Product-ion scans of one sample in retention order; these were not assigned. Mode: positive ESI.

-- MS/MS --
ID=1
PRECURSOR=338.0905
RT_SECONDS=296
Mass intensity
329.685 89
279.019 179
251.170 77
248.733 77
240.257 77
230.858 77
230.745 77
229.898 77
227.022 89
223.037 77
220.033 77
219.163 77
217.877 77
213.988 77
213.079 77
212.255 77
211.800 77
210.895 89
208.206 77
206.048 77
183.089 179
176.886 89
162.959 89
160.902 268
104.112 999
94.934 89
93.881 89
86.100 268

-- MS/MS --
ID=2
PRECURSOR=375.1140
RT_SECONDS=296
Mass intensity
339.129 333
305.171 333
295.955 333
285.137 333
280.349 333
276.840 333
244.142 285
240.068 285
237.997 285
237.159 285
236.901 285
235.933 285
232.220 285
228.993 285
226.878 285
223.953 285
222.981 285
221.991 285
219.021 285
215.973 285
213.218 285
195.917 333
178.878 333
176.880 999
130.053 333
116.074 333
104.108 333
70.062 333

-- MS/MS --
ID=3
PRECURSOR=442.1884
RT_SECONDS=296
Mass intensity
442.194 795
365.214 159
355.148 159
325.371 136
325.065 136
324.315 136
323.743 136
318.801 136
317.954 159
315.802 136
314.714 136
312.772 136
308.174 159
304.195 136
303.712 136
302.057 136
300.949 136
299.814 136
297.211 136
295.947 159
257.051 318
213.132 159
176.882 318
166.068 159
160.907 159
142.128 159
116.074 999
70.068 318

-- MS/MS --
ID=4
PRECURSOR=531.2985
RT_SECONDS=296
Mass intensity
495.276 666
416.240 999
411.001 666
398.226 999
388.225 666
380.211 666
373.937 666
370.207 666
329.200 666
304.161 333
297.165 333
287.036 333
285.127 333
284.174 333
270.142 333
268.102 333
254.134 333
228.158 333
227.138 333
203.109 999
202.039 333
176.884 333
171.080 333
167.051 666
116.077 333
96.108 333
86.097 333
85.079 333

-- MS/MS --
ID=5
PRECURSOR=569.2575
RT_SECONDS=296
Mass intensity
569.257 999
551.258 54
544.881 54
531.294 54
508.984 54
495.270 54
472.188 54
440.788 54
418.741 46
418.474 46
418.177 46
412.778 46
411.018 107
400.217 54
398.218 161
372.208 46
370.764 46
370.229 46
368.276 46
367.182 46
366.006 46
365.377 46
362.380 46
329.159 54
258.000 54
203.097 54
192.089 54
176.884 107

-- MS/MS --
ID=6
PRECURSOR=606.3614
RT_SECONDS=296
Mass intensity
606.354 999
590.089 53
588.274 53
570.807 53
569.277 107
568.965 53
503.337 53
499.837 53
472.167 53
453.968 46
452.526 53
444.531 46
421.365 46
420.898 46
420.777 53
420.413 46
412.418 46
411.217 46
407.246 46
407.044 46
403.017 46
401.993 46
401.222 46
397.374 46
287.131 53
217.885 53
144.090 53
59.064 53

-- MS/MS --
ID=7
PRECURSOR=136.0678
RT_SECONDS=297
Mass intensity
136.072 300
119.039 539
109.012 150
107.055 225
98.007 64
96.084 64
95.049 64
94.041 150
93.934 64
92.028 225
91.056 999
84.982 64
81.045 75
80.025 64
79.058 64
77.879 75
77.046 75
74.010 64
73.901 64
67.030 75
65.043 225
64.073 75
62.898 64
59.052 64
55.030 64
51.028 64
49.033 64
41.040 64

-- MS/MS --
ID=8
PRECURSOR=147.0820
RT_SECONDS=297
Mass intensity
147.081 156
136.072 78
133.957 78
119.039 156
105.958 234
103.051 78
101.077 156
92.051 78
91.057 449
87.913 156
86.063 234
84.083 234
77.040 234
73.030 234
72.050 156
69.036 67
65.040 234
64.928 522
64.087 67
58.928 78
58.031 78
56.054 78
55.018 156
46.030 67
44.051 999
43.920 156
42.035 67
41.040 78

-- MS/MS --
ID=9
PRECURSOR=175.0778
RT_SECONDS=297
Mass intensity
112.078 53
84.045 999
70.066 175
56.053 53
41.037 32

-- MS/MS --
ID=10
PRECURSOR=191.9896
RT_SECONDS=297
Mass intensity
130.054 148
123.151 127
120.886 127
119.053 127
118.857 127
118.122 127
116.007 127
112.043 127
111.866 127
105.035 148
93.074 127
85.051 127
84.048 999
83.108 127
82.064 127
81.044 127
75.998 127
72.047 127
71.050 127
70.063 148
69.040 127
66.003 127
65.046 127
59.048 127
57.032 148
56.052 127
44.002 127
40.034 127

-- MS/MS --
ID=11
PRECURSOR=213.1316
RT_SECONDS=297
Mass intensity
116.074 75
70.065 999

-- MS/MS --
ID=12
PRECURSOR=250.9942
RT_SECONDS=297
Mass intensity
239.134 250
223.991 999
205.248 214
205.137 250
199.832 214
197.155 214
196.965 749
195.212 214
194.845 250
194.163 214
190.982 214
185.060 214
179.063 214
176.884 749
175.967 214
175.118 214
173.191 214
172.131 214
171.837 214
170.887 214
161.000 214
158.805 250
149.036 250
136.063 500
132.004 250
123.029 250
116.066 250
70.066 500

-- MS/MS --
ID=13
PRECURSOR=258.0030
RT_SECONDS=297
Mass intensity
204.039 69
189.211 59
184.073 69
182.190 59
180.990 59
180.038 137
176.007 59
172.855 59
171.093 69
170.959 59
168.017 69
167.793 59
161.066 59
160.834 59
155.031 69
152.121 69
139.080 69
125.005 137
111.047 69
98.979 999
97.032 69
95.055 69
91.914 69
86.065 69
85.027 69
81.048 69
76.887 69
70.068 137

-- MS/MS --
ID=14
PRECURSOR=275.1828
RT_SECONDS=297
Mass intensity
275.180 500
271.055 250
240.057 250
203.163 749
188.099 500
187.119 250
184.785 250
179.963 214
179.108 214
178.107 250
177.921 214
176.884 500
175.033 214
174.836 214
144.105 500
142.086 250
118.102 250
116.081 250
115.093 500
98.986 250
98.103 250
94.930 250
88.090 500
72.083 500
71.057 250
70.066 500
60.071 250
46.066 999

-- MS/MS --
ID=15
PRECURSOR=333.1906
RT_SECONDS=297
Mass intensity
320.132 38
298.050 77
289.771 38
250.820 38
233.863 33
231.792 33
231.227 33
228.143 38
227.170 33
226.897 33
225.911 33
223.111 33
221.865 33
219.802 33
219.153 38
185.079 38
178.873 38
176.882 192
150.060 38
143.123 38
141.063 38
136.939 38
115.053 77
87.057 77
86.099 999
73.988 38
70.069 38
54.904 38

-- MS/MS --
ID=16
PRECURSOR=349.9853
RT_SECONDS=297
Mass intensity
262.204 167
261.036 334
247.261 143
243.801 143
241.736 143
239.167 143
239.050 143
237.247 143
235.955 143
234.974 143
234.111 143
232.846 167
232.085 143
231.766 143
230.028 143
226.114 143
225.818 143
223.981 143
223.146 143
206.022 167
196.882 167
191.989 999
176.938 334
147.890 167
147.091 167
86.103 167
72.959 167
54.924 167

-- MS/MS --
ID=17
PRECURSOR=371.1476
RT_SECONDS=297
Mass intensity
335.966 250
327.110 250
315.273 250
297.363 250
274.202 214
273.323 214
273.072 214
272.046 214
271.854 214
269.083 214
267.007 250
265.934 214
265.279 214
264.332 214
262.899 214
262.785 214
262.157 214
229.136 250
208.111 250
176.880 500
172.122 250
134.995 250
129.055 999
111.054 250
101.062 999
95.916 250
83.051 500
71.084 500

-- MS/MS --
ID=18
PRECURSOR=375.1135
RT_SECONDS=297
Mass intensity
326.224 123
285.025 123
276.828 245
273.899 105
272.227 105
270.720 105
270.077 105
269.256 105
268.995 105
266.014 105
264.759 105
263.077 105
259.028 105
258.142 105
257.188 105
255.024 105
250.936 105
250.829 105
249.942 105
249.296 105
247.946 105
240.225 105
199.159 123
178.880 368
176.880 999
116.072 123
111.045 123
55.014 123

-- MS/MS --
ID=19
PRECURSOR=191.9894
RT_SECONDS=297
Mass intensity
170.072 333
151.937 285
150.129 285
148.042 285
147.030 285
146.091 285
144.892 285
144.169 285
143.938 285
143.009 285
138.816 285
138.081 285
136.952 285
134.068 285
132.082 285
129.019 285
128.149 285
127.124 285
120.087 333
110.079 666
92.052 285
86.099 333
84.048 999
83.002 285
56.912 666
56.052 333
55.052 333
43.977 285

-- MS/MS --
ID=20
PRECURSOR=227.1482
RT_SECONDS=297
Mass intensity
182.076 35
179.947 35
178.198 35
167.191 35
165.919 35
164.001 35
163.030 35
162.056 35
157.088 41
156.845 35
154.127 35
153.815 35
151.098 35
150.135 35
148.974 35
147.933 35
145.095 35
140.091 35
139.933 35
137.119 41
126.026 41
112.054 41
108.056 41
106.038 41
103.012 41
84.081 999
82.067 41
45.967 41

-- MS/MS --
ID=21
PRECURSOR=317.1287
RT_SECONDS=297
Mass intensity
303.007 333
283.071 333
233.036 285
227.852 285
226.148 285
218.886 285
216.148 285
215.960 285
212.267 285
205.963 285
205.258 285
204.875 285
202.021 285
201.095 285
199.794 285
199.252 285
192.090 285
191.238 285
188.817 285
188.074 285
187.138 285
186.052 285
178.878 999
176.882 333
147.091 333
130.056 333
88.914 333
84.080 333

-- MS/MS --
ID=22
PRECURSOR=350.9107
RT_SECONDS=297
Mass intensity
320.902 500
304.681 500
299.235 500
294.048 500
277.095 500
255.280 500
254.080 428
252.924 428
250.173 428
247.844 500
244.869 428
244.032 428
241.806 428
240.220 428
239.785 500
238.950 428
238.023 428
235.769 428
233.079 428
230.153 428
230.002 428
228.912 428
216.094 500
213.132 500
191.977 500
176.882 500
94.934 999
66.942 500

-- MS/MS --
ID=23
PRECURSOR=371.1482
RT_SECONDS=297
Mass intensity
356.173 333
341.247 333
273.258 333
268.956 333
266.858 285
265.329 285
264.318 285
262.261 285
261.186 285
260.210 333
257.986 285
256.920 285
255.182 285
253.760 285
252.718 285
251.226 285
251.030 285
250.883 333
246.276 285
246.091 285
218.838 333
208.770 333
176.888 999
129.061 999
111.051 333
101.062 666
71.088 333
44.940 333

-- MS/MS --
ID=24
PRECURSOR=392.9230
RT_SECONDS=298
Mass intensity
376.223 500
364.191 500
363.076 500
313.173 500
309.705 428
306.088 428
304.722 428
287.274 428
286.061 428
284.044 428
282.698 428
282.287 428
279.291 428
279.026 428
276.693 428
273.832 428
272.803 428
270.729 428
259.814 500
194.880 500
178.880 999
176.878 500
164.047 500
157.877 500
136.948 999
98.137 500
70.069 500
54.069 428

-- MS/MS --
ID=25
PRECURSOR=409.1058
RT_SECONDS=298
Mass intensity
409.102 999
379.099 999
360.996 500
342.877 500
299.174 428
286.151 428
285.923 428
283.790 428
283.071 428
280.192 428
278.895 428
276.763 428
274.975 428
272.223 428
271.907 428
271.067 428
270.264 428
269.772 428
269.152 428
268.171 428
266.920 428
266.076 428
207.991 500
188.197 500
176.878 999
174.143 500
136.942 500
86.011 999

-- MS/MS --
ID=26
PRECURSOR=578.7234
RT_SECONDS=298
Mass intensity
557.956 200
535.113 200
472.716 200
454.729 599
442.859 200
424.802 171
423.864 171
422.401 171
422.118 171
418.847 171
416.205 171
414.936 171
409.848 171
408.244 171
404.954 171
388.792 400
382.255 171
380.735 171
378.189 171
376.872 171
374.867 200
358.825 200
278.883 200
216.963 200
207.120 200
178.874 400
176.882 999
74.906 200

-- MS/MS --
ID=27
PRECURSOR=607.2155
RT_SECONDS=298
Mass intensity
589.191 666
577.187 999
563.174 999
533.184 666
528.140 333
526.727 333
515.166 333
502.174 333
497.098 333
454.708 333
448.767 333
426.309 333
420.762 333
418.105 666
417.046 666
394.784 666
354.150 333
316.784 333
302.751 333
282.752 333
264.924 333
259.983 333
235.066 333
191.987 333
176.880 999
143.046 333
116.030 333
72.970 333

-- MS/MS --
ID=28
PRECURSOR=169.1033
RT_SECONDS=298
Mass intensity
152.074 184
151.062 46
139.838 46
134.066 999
124.081 92
123.098 138
106.067 46
98.980 46
98.104 46
96.048 184
94.935 46
81.058 46
79.060 92
77.040 46
71.017 39
70.072 46
68.047 39
67.055 46
66.042 46
65.057 39
64.906 39
57.072 46
56.081 39
53.971 39
51.042 39
45.070 39
41.992 39
41.013 39

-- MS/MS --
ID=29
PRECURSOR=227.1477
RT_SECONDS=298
Mass intensity
207.037 30
194.853 30
152.072 60
142.126 30
134.068 30
123.073 30
112.054 30
108.910 30
107.055 30
105.937 60
98.979 30
84.081 999
82.069 60
57.035 30
44.048 30

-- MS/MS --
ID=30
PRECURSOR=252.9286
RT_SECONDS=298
Mass intensity
203.139 428
202.871 428
196.075 428
194.947 428
193.820 428
187.875 428
187.775 428
180.967 428
178.882 999
177.822 428
176.165 428
175.930 428
173.025 428
169.216 428
169.106 428
167.167 428
166.215 428
164.013 428
160.142 428
152.131 428
106.978 500
94.930 500
84.084 999
82.069 500
71.954 500
70.070 500
50.952 500
40.964 500

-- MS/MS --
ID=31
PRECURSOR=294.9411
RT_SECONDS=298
Mass intensity
293.169 500
275.262 500
234.836 500
204.966 428
203.899 428
199.048 428
196.908 428
195.949 428
194.884 428
191.098 428
190.043 428
188.084 428
185.937 428
185.028 428
180.091 500
179.789 428
178.871 999
177.889 428
176.888 500
163.797 500
143.913 500
136.950 500
125.048 500
98.064 500
94.935 500
79.055 500
69.030 500
40.959 500

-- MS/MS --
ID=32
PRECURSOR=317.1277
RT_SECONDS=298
Mass intensity
304.276 100
233.762 85
232.741 85
232.153 85
226.019 85
223.890 85
223.264 85
221.060 85
217.156 85
214.254 85
213.980 85
210.828 85
209.221 100
208.072 85
207.762 85
207.043 85
206.048 85
205.896 85
200.778 85
200.086 85
196.957 85
178.876 733
177.063 100
176.882 999
165.133 100
147.079 199
136.942 100
40.963 100

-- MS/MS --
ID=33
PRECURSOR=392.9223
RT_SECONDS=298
Mass intensity
370.802 250
342.029 250
325.752 250
297.361 214
296.721 214
295.751 214
294.925 214
292.873 214
291.907 250
287.179 214
281.239 214
280.352 214
278.716 214
274.812 214
273.002 214
269.210 214
268.781 250
267.968 214
266.078 214
251.210 250
201.857 250
196.882 250
178.869 250
177.885 250
176.878 999
164.940 250
136.943 749
95.938 250

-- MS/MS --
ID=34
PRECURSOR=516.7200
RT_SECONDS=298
Mass intensity
454.738 204
429.027 102
419.115 102
418.758 204
416.730 102
411.357 102
402.179 102
396.794 102
393.701 102
358.831 102
343.251 102
320.885 102
316.802 204
314.983 102
314.854 102
311.072 102
306.927 102
298.819 102
292.873 102
276.887 204
253.015 102
236.903 204
222.924 102
209.024 102
180.878 102
178.874 812
176.878 999
160.914 102

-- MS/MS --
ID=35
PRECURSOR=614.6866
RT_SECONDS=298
Mass intensity
508.692 711
472.726 356
456.805 178
454.720 999
452.705 711
446.694 356
418.859 356
416.739 178
401.934 178
401.072 356
396.797 178
390.840 178
374.854 178
372.764 178
370.772 178
320.824 178
318.791 178
318.046 178
314.811 178
276.882 178
275.175 178
244.977 178
178.873 178
176.878 889
163.066 178
149.996 178
121.137 178
94.934 356

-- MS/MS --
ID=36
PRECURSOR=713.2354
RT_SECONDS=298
Mass intensity
713.227 999
676.269 43
609.899 43
607.808 43
606.676 43
553.669 43
552.654 43
526.749 43
517.478 43
510.012 43
508.673 86
460.790 43
456.808 43
454.711 43
452.714 43
428.372 43
396.100 43
359.411 43
284.141 43
261.234 43
190.043 43
181.866 43
176.884 128
128.116 43
118.115 43
80.889 43
56.948 43
56.025 43

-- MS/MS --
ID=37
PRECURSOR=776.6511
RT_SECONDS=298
Mass intensity
713.234 237
676.605 119
608.650 360
592.614 237
590.635 999
572.729 59
568.646 59
559.787 59
554.698 119
552.700 59
512.675 119
510.682 359
509.815 59
509.222 59
508.670 119
494.144 59
442.241 59
392.670 59
367.791 59
360.817 59
319.218 59
232.198 59
215.944 59
178.884 59
176.878 237
155.891 59
113.012 59
111.934 59

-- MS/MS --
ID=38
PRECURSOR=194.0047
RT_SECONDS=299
Mass intensity
183.169 999
147.020 856
144.169 856
143.977 856
143.844 856
143.155 856
139.052 856
138.135 856
132.148 856
131.166 856
124.907 856
122.122 999
114.143 856
92.128 999
86.990 856
86.062 856
84.080 856
80.076 856
71.019 856
68.020 856
64.890 856
59.905 856
59.050 999
58.075 999
56.901 856
54.909 856
49.899 856
40.961 999

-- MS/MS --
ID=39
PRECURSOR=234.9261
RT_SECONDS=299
Mass intensity
223.193 200
221.142 200
178.880 599
176.875 400
175.187 171
174.996 171
174.092 171
173.147 171
172.043 171
171.158 171
167.797 171
165.074 171
163.072 171
162.919 171
162.056 171
160.907 171
160.099 171
159.923 171
158.818 171
157.861 171
156.077 200
142.172 200
136.944 999
124.054 200
94.937 200
64.081 200
45.036 200
40.962 599

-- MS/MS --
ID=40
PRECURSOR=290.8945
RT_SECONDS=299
Mass intensity
94.933 999

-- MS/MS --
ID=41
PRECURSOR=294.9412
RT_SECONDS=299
Mass intensity
254.081 333
230.058 285
228.913 285
225.825 285
224.012 285
220.960 285
217.859 285
216.910 285
213.828 285
212.171 285
207.066 285
206.957 333
205.796 285
204.026 285
202.085 285
201.231 285
195.175 285
194.136 285
191.991 285
178.886 666
176.882 666
146.106 666
136.944 666
96.933 333
94.931 999
88.907 333
65.011 333
58.959 333

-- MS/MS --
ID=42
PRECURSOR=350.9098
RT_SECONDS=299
Mass intensity
265.085 428
261.025 500
257.035 428
256.166 428
256.011 428
253.834 428
252.926 500
251.977 428
251.714 428
250.959 428
250.725 428
239.107 428
238.225 428
238.093 428
234.926 428
231.142 428
230.003 428
229.230 428
220.267 428
213.087 428
212.114 999
209.986 428
209.067 428
199.947 428
196.796 428
176.879 999
136.945 500
94.934 999

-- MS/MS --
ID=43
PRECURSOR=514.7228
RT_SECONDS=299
Mass intensity
507.236 76
452.727 151
425.971 76
416.754 151
414.768 151
412.961 76
386.436 76
374.827 76
372.786 151
356.954 76
356.819 76
348.259 76
336.374 65
336.036 65
335.002 65
334.878 151
332.140 65
323.183 65
322.165 65
319.037 65
318.902 151
316.795 227
314.797 303
276.266 76
233.052 76
220.919 76
178.882 303
176.882 999

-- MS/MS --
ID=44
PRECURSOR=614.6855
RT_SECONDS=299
Mass intensity
508.677 372
500.724 93
472.723 186
454.729 372
452.727 372
446.701 93
428.783 93
418.871 186
418.744 93
416.765 93
402.138 93
382.034 93
374.873 93
374.773 93
374.000 93
372.773 186
370.762 93
358.861 93
318.907 93
316.795 186
314.897 93
303.032 93
252.093 93
214.151 93
178.877 186
176.882 999
138.923 93
94.933 93

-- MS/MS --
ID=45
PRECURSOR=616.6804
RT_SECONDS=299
Mass intensity
554.126 400
510.692 999
472.723 200
456.821 200
456.710 999
454.726 599
452.712 400
448.705 200
424.684 200
398.811 400
396.806 400
374.764 200
371.761 200
367.843 200
366.838 200
360.823 200
358.169 200
354.788 200
354.415 200
314.869 400
300.813 200
298.815 200
265.865 200
222.876 200
178.879 599
176.879 799
123.129 200
71.903 200

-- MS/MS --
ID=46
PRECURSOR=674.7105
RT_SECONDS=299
Mass intensity
574.659 138
550.698 392
508.684 499
470.749 344
468.726 138
454.708 276
452.724 999
426.699 69
417.655 69
416.745 69
414.779 276
412.795 69
403.401 69
384.394 69
374.865 138
372.773 344
370.789 138
365.335 69
358.826 69
322.720 69
316.797 69
314.799 69
265.210 69
207.050 69
188.200 69
178.871 69
176.886 276
94.930 138

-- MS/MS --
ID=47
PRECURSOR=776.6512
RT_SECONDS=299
Mass intensity
652.651 98
610.647 98
608.672 370
600.617 98
592.632 274
590.646 999
559.648 98
554.702 147
552.705 98
510.689 245
508.690 98
456.710 147
454.726 98
452.730 98
359.127 49
344.412 49
286.856 49
276.013 49
262.822 49
258.179 49
255.863 49
178.880 98
176.884 245
166.159 49
116.015 49
107.055 49
98.080 49
43.986 49

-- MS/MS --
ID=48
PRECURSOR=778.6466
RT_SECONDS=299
Mass intensity
654.663 63
651.786 63
612.635 63
610.671 188
608.651 63
601.637 63
598.442 63
594.635 125
593.621 125
592.992 63
592.807 125
592.632 999
590.636 250
580.810 63
556.690 63
554.672 63
554.401 63
552.695 63
534.240 63
510.689 188
456.707 63
454.726 63
312.373 125
255.245 63
190.883 63
178.879 125
176.882 469
160.174 63

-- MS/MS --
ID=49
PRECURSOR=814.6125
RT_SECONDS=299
Mass intensity
690.613 622
688.613 199
648.604 298
646.608 971
632.704 298
612.669 199
610.667 398
608.696 199
594.752 199
592.629 999
590.643 398
584.623 199
558.787 199
552.681 99
550.744 99
539.199 99
534.711 199
530.777 99
514.772 99
508.677 99
496.760 99
488.296 199
452.739 99
389.683 99
388.469 99
348.201 99
271.134 99
176.880 298

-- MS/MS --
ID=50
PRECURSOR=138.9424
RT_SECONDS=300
Mass intensity
94.933 344
56.967 30
40.963 999

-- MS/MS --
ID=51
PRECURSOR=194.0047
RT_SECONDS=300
Mass intensity
126.003 428
123.999 428
122.153 428
114.970 428
112.005 428
110.083 428
107.017 428
106.047 428
105.007 428
103.085 428
100.025 428
96.915 428
94.933 428
88.879 500
86.993 428
84.106 428
77.038 428
74.939 428
69.895 428
68.973 428
67.956 428
62.924 428
62.005 428
61.074 428
57.922 428
53.907 428
47.047 500
40.963 999

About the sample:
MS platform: ABI Sciex 6600 TripleTOF
Sample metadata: run type: pooled QC; treatment: quality control; chromatography: Reversed phase; ACQUITY UPLC BEH Amide (100 x 2.1mm,1.7um); sample source: MCF-7 cell
Project: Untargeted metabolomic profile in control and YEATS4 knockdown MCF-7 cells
